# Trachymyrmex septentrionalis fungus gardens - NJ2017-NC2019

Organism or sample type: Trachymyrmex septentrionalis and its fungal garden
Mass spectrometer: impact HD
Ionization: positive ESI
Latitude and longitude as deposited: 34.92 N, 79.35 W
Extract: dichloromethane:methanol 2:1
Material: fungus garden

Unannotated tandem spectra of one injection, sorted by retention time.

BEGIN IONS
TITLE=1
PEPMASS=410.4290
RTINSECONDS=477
81.034 1
88.042 1
88.077 1
95.051 1
102.059 1
107.053 1
109.070 1
135.088 1
158.129 1
175.088 1
275.260 1
340.348 20
341.350 5
342.356 1
368.381 1
410.429 100
END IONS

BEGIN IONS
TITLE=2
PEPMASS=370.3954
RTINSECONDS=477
352.383 16
353.389 5
368.379 100
370.394 72
END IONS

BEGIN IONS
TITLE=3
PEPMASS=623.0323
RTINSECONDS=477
289.929 7
291.923 5
331.943 9
333.941 4
351.948 6
353.944 6
373.953 4
393.963 20
413.970 10
415.967 11
455.981 19
457.978 4
475.989 19
477.985 35
478.982 4
540.004 84
541.007 9
558.013 27
559.023 5
623.031 100
END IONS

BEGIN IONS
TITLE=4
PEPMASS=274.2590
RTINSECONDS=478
88.040 5
102.057 5
106.054 8
254.235 10
256.251 11
274.260 100
END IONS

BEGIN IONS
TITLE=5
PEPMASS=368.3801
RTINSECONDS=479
179.044 1
237.092 1
284.284 1
285.286 1
352.384 6
353.387 1
368.380 100
END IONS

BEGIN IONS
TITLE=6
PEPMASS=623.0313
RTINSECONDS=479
289.930 5
291.925 5
329.946 4
331.943 12
351.947 6
393.963 18
395.963 4
413.969 12
415.964 14
455.981 16
457.979 5
475.989 23
477.985 36
540.004 97
541.006 14
558.015 31
623.031 100
END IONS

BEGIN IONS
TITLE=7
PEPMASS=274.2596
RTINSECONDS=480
88.039 8
106.057 5
230.231 6
254.232 5
256.250 15
272.240 8
274.261 100
END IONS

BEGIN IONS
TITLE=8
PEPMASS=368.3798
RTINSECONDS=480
71.047 1
85.066 1
284.280 1
352.384 6
353.386 1
368.379 100
END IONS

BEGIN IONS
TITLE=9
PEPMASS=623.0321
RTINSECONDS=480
269.922 4
289.931 6
331.945 9
333.937 4
351.951 9
353.946 5
373.958 4
393.963 18
413.968 11
415.965 11
455.982 15
457.978 5
475.990 19
477.986 34
478.987 4
540.004 89
541.007 10
558.014 27
559.022 4
623.032 100
END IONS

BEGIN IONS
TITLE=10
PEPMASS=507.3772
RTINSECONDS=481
123.053 12
151.071 13
179.049 10
256.251 11
281.283 9
282.265 28
283.244 12
303.181 100
505.338 18
505.456 10
507.382 21
END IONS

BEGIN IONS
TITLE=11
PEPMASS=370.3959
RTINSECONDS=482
352.384 17
368.380 100
370.395 80
END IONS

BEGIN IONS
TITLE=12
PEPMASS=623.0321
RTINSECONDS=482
269.922 5
289.932 8
331.945 9
351.951 8
352.930 4
373.959 4
393.962 18
413.970 11
415.965 6
455.982 17
457.979 5
475.990 17
477.985 35
478.983 4
540.004 100
541.005 12
558.014 31
623.031 97
END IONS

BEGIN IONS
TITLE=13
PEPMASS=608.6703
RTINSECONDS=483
108.998 1
121.072 1
124.056 7
125.043 1
149.107 1
195.076 1
205.172 2
296.318 17
297.320 5
300.316 2
317.200 1
324.352 1
352.385 18
353.389 4
356.383 2
357.387 1
409.211 1
485.388 2
590.660 7
591.671 2
605.416 3
605.512 3
606.423 2
606.506 2
606.572 1
606.656 2
608.672 100
END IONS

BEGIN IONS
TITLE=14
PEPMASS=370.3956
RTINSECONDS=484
352.385 15
353.385 3
368.379 100
370.395 68
END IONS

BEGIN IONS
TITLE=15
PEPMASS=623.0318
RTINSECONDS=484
289.929 6
331.941 9
351.949 6
353.946 5
373.955 4
393.962 15
395.961 5
413.971 12
415.966 12
455.983 17
457.974 4
475.988 19
477.986 33
540.004 88
541.006 8
558.016 30
623.032 100
END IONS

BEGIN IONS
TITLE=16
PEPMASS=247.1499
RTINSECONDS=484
107.028 11
124.057 100
125.058 7
148.060 22
165.089 16
END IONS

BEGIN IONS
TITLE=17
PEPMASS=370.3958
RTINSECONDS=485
352.385 19
353.389 6
368.379 100
370.395 88
END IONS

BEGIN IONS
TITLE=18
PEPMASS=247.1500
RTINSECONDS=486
107.030 8
124.057 100
148.061 20
149.060 5
165.092 10
228.215 3
END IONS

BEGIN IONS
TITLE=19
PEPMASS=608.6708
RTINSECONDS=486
121.071 2
124.057 8
149.106 1
195.078 1
237.095 1
281.200 3
296.317 21
297.321 6
298.324 1
300.311 2
352.385 17
353.390 5
356.381 3
365.177 1
411.351 1
438.190 1
590.658 7
591.659 3
605.428 2
605.492 1
606.319 1
606.436 2
606.484 2
606.682 1
608.670 100
END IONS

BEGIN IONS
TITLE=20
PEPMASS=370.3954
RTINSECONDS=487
85.066 1
352.383 24
353.389 5
354.387 2
368.378 20
368.413 8
370.395 100
END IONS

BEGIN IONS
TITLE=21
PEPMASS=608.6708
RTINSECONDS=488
123.013 1
124.057 4
125.056 2
205.176 1
281.195 1
296.317 20
297.318 4
300.313 2
311.280 1
324.352 2
352.383 19
353.390 5
356.377 2
590.659 6
591.662 4
592.668 1
605.263 1
605.423 2
606.440 1
606.485 1
606.520 1
606.589 1
608.670 100
END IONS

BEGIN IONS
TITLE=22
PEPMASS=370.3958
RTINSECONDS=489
352.383 19
353.388 8
354.391 1
368.380 7
368.417 7
370.395 100
END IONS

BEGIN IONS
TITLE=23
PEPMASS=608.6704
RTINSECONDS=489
124.057 4
125.052 1
135.090 1
165.068 1
167.030 1
237.094 1
239.076 1
282.296 1
293.120 1
296.318 23
297.322 5
298.324 1
299.049 1
300.313 3
338.366 1
352.385 16
353.389 5
354.391 1
355.066 1
356.383 2
590.662 5
591.662 3
605.441 2
605.503 2
606.429 2
606.593 1
606.653 1
608.670 100
END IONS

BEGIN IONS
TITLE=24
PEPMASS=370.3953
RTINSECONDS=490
71.050 2
352.384 20
353.389 2
368.380 2
368.416 10
370.395 100
END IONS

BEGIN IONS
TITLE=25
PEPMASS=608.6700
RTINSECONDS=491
124.057 3
149.105 1
181.101 1
205.174 2
219.158 1
221.061 1
239.079 2
284.990 1
296.319 21
297.321 4
300.309 2
324.349 1
338.368 1
352.383 18
353.389 5
354.389 1
355.060 2
356.380 2
357.378 1
590.661 6
591.664 5
592.670 1
605.425 1
605.477 1
606.435 3
606.646 2
608.669 100
END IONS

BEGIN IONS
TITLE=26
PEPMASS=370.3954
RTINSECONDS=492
352.385 26
353.392 6
368.411 9
370.395 100
END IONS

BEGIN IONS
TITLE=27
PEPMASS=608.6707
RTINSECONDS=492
133.076 1
167.030 1
237.095 1
239.079 1
281.034 1
282.299 2
296.318 20
297.325 3
300.308 2
324.349 2
352.384 16
353.386 5
355.063 3
356.064 1
356.379 1
590.654 7
591.667 2
605.421 2
605.486 1
606.412 2
606.644 2
608.669 100
END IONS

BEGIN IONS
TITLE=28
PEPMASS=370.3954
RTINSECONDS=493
352.182 1
352.384 17
353.388 7
368.380 2
368.417 10
370.395 100
END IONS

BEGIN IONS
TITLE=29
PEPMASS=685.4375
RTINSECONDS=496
685.437 100
685.562 1
END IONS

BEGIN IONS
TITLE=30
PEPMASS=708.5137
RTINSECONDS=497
439.200 17
440.204 4
495.263 86
496.267 26
497.271 4
551.326 93
552.331 36
553.330 8
607.390 100
608.393 42
609.400 11
663.454 84
664.456 42
665.461 8
706.602 5
END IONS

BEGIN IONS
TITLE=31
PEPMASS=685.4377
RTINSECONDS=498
685.438 100
END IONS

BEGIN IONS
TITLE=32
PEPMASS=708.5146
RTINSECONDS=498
439.197 18
440.201 3
495.263 83
496.267 27
497.272 3
551.327 100
552.330 36
553.332 6
607.390 93
608.394 43
609.400 8
663.454 69
664.456 33
665.463 9
END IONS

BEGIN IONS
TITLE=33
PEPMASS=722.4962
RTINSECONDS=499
495.263 17
496.266 5
551.327 18
552.330 7
607.390 16
608.395 6
663.454 10
664.457 5
685.437 100
686.441 30
END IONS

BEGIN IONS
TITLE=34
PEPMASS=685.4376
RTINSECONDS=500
685.437 100
END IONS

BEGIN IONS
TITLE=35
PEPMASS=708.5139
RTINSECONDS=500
439.198 16
440.202 4
495.263 97
496.266 29
497.270 6
551.326 100
552.330 42
553.333 8
607.391 97
608.395 47
609.398 9
663.455 78
664.458 38
665.462 9
END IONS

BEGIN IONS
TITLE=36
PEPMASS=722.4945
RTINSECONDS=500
439.198 4
495.263 18
496.266 5
551.327 19
552.331 8
607.391 17
608.393 7
663.453 10
664.458 5
685.437 100
686.440 30
END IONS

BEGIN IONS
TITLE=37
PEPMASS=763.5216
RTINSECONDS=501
98.038 4
101.038 100
102.041 12
102.094 11
495.258 5
551.324 9
607.388 6
663.459 4
761.561 6
END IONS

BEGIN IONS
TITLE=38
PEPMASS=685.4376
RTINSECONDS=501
685.437 100
END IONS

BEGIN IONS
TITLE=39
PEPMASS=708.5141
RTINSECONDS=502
439.199 15
440.202 6
495.263 84
496.266 29
497.271 5
551.327 100
552.331 38
553.336 6
607.391 93
608.396 39
609.397 9
663.455 67
664.457 35
665.461 8
END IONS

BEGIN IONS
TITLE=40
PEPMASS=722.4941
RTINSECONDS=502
439.198 4
495.262 18
496.267 6
551.327 22
552.329 7
607.390 17
608.395 7
663.454 11
664.457 5
685.438 100
686.441 30
END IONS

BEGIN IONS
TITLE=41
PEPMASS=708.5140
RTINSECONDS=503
439.197 15
440.201 4
495.262 88
496.266 29
497.269 6
551.326 100
552.331 38
553.335 7
607.391 93
608.394 40
609.400 9
663.455 69
664.459 39
665.463 8
END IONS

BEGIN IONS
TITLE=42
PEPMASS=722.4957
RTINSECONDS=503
439.197 4
495.262 19
496.265 6
551.326 21
552.330 8
607.390 19
608.394 8
663.454 12
664.458 6
685.437 100
686.441 30
END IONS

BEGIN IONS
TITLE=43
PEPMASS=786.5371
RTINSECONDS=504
123.063 3
124.057 100
125.058 10
439.197 3
495.261 26
496.265 9
551.328 34
552.329 13
607.390 29
608.394 13
663.455 24
664.456 14
END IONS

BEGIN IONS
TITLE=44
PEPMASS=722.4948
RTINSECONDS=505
439.198 5
495.263 22
496.265 7
551.327 24
552.330 9
607.391 19
608.394 9
663.455 13
664.457 6
685.437 100
686.441 30
END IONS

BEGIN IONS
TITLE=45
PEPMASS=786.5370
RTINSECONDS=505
124.057 100
125.057 8
439.195 3
495.262 26
496.266 7
551.327 33
552.329 11
607.391 36
608.394 13
609.395 3
663.453 22
664.458 12
END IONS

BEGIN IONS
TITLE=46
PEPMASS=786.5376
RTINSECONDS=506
123.062 3
124.057 100
125.058 9
439.197 4
495.262 25
496.266 6
551.326 30
552.329 12
607.390 27
608.394 13
663.455 20
664.459 10
END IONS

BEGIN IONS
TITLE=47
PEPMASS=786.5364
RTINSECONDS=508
124.057 100
125.058 9
439.196 3
495.262 23
496.265 7
551.327 38
552.330 15
607.391 33
608.395 16
663.453 26
664.458 14
END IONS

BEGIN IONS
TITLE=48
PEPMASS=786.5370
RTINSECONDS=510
124.057 100
125.058 9
495.262 26
496.265 7
551.327 31
552.330 11
607.391 33
608.393 13
663.453 26
664.458 14
665.458 3
END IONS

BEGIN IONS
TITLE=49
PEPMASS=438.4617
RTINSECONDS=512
83.050 1
114.096 1
123.015 1
144.113 1
172.147 1
184.182 1
193.066 1
235.111 1
240.250 1
270.264 1
368.378 15
369.381 6
396.413 1
438.462 100
END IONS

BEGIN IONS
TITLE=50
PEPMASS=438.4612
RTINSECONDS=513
71.045 1
88.041 1
102.060 1
123.013 1
158.131 1
172.146 1
184.181 1
228.215 1
368.379 12
369.382 4
396.413 1
438.461 100
END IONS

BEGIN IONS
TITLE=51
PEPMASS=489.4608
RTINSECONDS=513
487.325 16
487.356 15
487.446 25
489.460 100
END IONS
